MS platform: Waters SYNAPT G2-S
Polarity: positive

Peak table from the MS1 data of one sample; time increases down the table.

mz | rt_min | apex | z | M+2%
425.141 | 3.02 | 5.3e3 | - | -
471.219 | 3.02 | 5.2e3 | - | -
281.137 | 3.02 | 4.9e3 | - | -
230.079 | 3.02 | 4.1e3 | - | -
289.088 | 3.02 | 3.9e3 | - | -
316.212 | 3.10 | 3.8e4 | - | -
451.194 | 3.10 | 1.2e4 | - | -
239.089 | 3.10 | 1.2e4 | - | -
209.079 | 3.10 | 1.0e4 | - | -
123.081 | 3.10 | 9.6e3 | - | -
235.169 | 3.10 | 9.3e3 | - | -
211.131 | 3.10 | 8.6e3 | - | -
467.152 | 3.10 | 8.4e3 | - | -
151.076 | 3.10 | 6.5e3 | - | -
253.143 | 3.10 | 4.4e3 | - | -
448.196 | 3.16 | 7.4e4 | - | -
213.091 | 3.16 | 3.8e4 | - | -
469.167 | 3.16 | 1.0e4 | - | -
235.133 | 3.16 | 4.1e3 | - | -
191.070 | 3.23 | 2.7e4 | - | -
166.086 | 3.23 | 2.1e4 | 1 | -
449.178 | 3.23 | 8.3e3 | - | -
183.081 | 3.23 | 6.5e3 | - | -
463.157 | 3.29 | 3.3e4 | 1 | -
291.131 | 3.29 | 2.0e4 | - | -
407.131 | 3.29 | 1.5e4 | 1 | -
247.133 | 3.29 | 1.2e4 | - | -
120.081 | 3.29 | 7.1e3 | - | -
145.102 | 3.29 | 5.5e3 | - | -
187.112 | 3.29 | 5.2e3 | - | -
173.097 | 3.29 | 5.0e3 | - | -
231.100 | 3.29 | 3.6e3 | - | -
330.227 | 3.37 | 1.3e5 | 1 | -
272.185 | 3.37 | 7.4e4 | 1 | -
345.152 | 3.37 | 6.4e4 | - | -
483.147 | 3.37 | 2.6e4 | - | -
267.122 | 3.37 | 1.8e4 | - | -
304.212 | 3.37 | 1.6e4 | - | -
473.198 | 3.37 | 1.2e4 | - | -
387.162 | 3.37 | 6.0e3 | - | -
